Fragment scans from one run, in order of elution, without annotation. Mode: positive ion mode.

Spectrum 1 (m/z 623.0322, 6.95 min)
289.9440 22
331.9542 25
393.9708 34
413.9793 29
475.9911 34
477.9877 36
540.0062 76
558.0193 33
623.0319 100

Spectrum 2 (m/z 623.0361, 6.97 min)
290.9270 23
331.9559 18
393.9724 30
415.9719 24
455.9880 27
475.9929 19
477.9893 40
540.0063 87
558.0145 25
623.0303 100

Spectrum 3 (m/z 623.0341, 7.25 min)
331.9528 27
393.9722 29
475.9950 43
477.9879 38
540.0071 74
623.0322 100

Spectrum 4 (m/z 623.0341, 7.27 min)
393.9705 38
455.9854 34
475.9922 34
477.9914 41
540.0035 86
623.0321 100

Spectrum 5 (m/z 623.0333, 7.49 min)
393.9704 47
415.9716 31
455.9857 26
477.9906 34
540.0056 63
623.0323 100

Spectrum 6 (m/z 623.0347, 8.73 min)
331.9557 27
455.9889 31
477.9898 37
540.0090 100
623.0345 86

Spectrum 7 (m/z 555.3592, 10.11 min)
270.1853 100
271.1888 19
286.1803 94
287.1838 17

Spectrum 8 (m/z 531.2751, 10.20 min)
85.0287 2
91.0548 3
107.0848 2
111.0444 3
119.0857 100
120.0894 11
133.0650 11
135.0806 3
263.1291 6
397.2014 2
531.2711 9

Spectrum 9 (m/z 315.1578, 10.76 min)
184.0753 15
185.0788 3
186.0933 2
196.0763 4
197.0841 3
198.0911 5
282.1858 39
283.1887 9
315.1569 100

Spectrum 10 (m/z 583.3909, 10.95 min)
284.2010 100
285.2044 21
300.1959 63
301.1993 13

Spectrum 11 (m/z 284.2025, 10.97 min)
118.0659 1
130.0657 2
144.0813 11
145.0876 3
172.0762 6
173.0851 46
174.0883 14
175.0920 1
184.0763 15
185.0806 3
186.0918 13
187.0983 5
198.0919 12
199.0980 4
200.1073 5
212.1077 4
213.1140 2
214.1230 2
284.2027 100

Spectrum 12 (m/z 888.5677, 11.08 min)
284.2004 3
306.1836 100
307.1867 20
322.1792 26
323.1838 5
324.1937 7
589.3783 11
590.3774 5
605.3717 11
606.3755 5

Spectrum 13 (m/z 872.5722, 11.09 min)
306.1839 100
307.1873 18
324.1946 5
589.3773 19
590.3798 7

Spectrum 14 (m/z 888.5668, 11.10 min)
306.1842 100
307.1876 18
322.1799 34
323.1812 6
324.1943 7
589.3759 15
590.3821 6
605.3726 16
606.3755 4

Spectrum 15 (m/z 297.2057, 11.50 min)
130.0657 33
144.0815 42
159.0666 26
172.0758 78
173.0842 100
174.0916 31
184.0759 52
186.0936 46
198.0919 64
212.1081 31
279.1958 29

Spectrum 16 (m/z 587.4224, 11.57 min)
284.2003 5
286.2167 100
287.2211 21
300.1960 5
302.2125 56
303.2166 11

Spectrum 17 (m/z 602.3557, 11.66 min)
286.2161 5
287.2218 7
314.2119 4
315.2144 6
602.3505 100

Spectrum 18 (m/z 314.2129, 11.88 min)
130.0650 10
144.0810 7
158.0603 7
172.0761 15
173.0834 12
174.0910 8
176.0725 12
184.0764 8
198.0926 10
212.1058 5
226.0874 5
226.1236 4
314.2121 100

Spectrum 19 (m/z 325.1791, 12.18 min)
323.1628 3
325.1775 100

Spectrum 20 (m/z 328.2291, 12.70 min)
130.0650 5
144.0812 6
160.0762 4
172.0760 14
173.0842 13
174.0908 7
176.0705 5
184.0767 4
186.0921 5
198.0918 10
212.1071 6
328.2272 100

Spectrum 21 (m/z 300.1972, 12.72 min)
144.0833 7
172.0750 11
173.0841 17
176.0719 6
184.0772 7
186.0911 5
189.0767 6
198.0927 9
212.1075 5
298.2165 10
300.1958 100

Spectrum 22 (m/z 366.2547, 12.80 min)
131.0020 100
149.0134 26
305.1755 11
329.2335 28
366.2527 54

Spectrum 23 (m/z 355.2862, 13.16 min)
75.0445 3
81.0701 4
83.0869 3
95.0862 8
109.1021 4
172.0759 5
173.0835 5
174.0900 5
176.0710 4
184.0765 3
186.0939 3
198.0928 6
202.0872 3
212.1076 3
300.1966 100
301.2001 19
355.2846 40

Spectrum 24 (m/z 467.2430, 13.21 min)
81.0706 6
134.0600 5
150.0556 24
432.2911 6
450.3020 7
467.2403 100

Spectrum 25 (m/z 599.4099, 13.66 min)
167.1437 14
284.2013 4
311.1983 100
312.2022 16

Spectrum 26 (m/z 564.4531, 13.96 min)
71.0857 4
237.1181 5
241.1143 5
265.1842 5
283.1952 8
293.1795 6
295.2258 21
301.2106 6
311.1894 17
312.1933 4
329.2015 12
347.2100 4
428.3336 100
428.8349 51
429.3369 16
429.8358 6

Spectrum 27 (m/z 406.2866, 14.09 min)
93.0554 9
131.0025 100
149.0128 25
223.0501 19
406.2828 42

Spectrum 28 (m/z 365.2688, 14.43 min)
173.0844 26
186.0925 21
187.1004 7
365.2665 100

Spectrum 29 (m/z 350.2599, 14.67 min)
85.1022 8
95.0859 9
112.0290 15
112.9924 8
131.0022 45
149.0132 10
223.0493 10
231.1440 14
239.2375 9
295.1953 40
313.2053 30
313.2743 18
331.2165 12
350.2580 100

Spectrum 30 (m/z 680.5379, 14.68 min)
231.1442 9
350.2585 50
350.7603 22
351.2619 6
353.2667 100
354.2705 15
515.3967 22
515.8978 14
516.3992 5

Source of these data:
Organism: Burkholderia
Mass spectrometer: impact
Extract: ethyl acetate
Medium: LB
Strain: Burkholderia multivorans CF-1
Time: 48 h
Study: Burkholderia trimethoprim LB
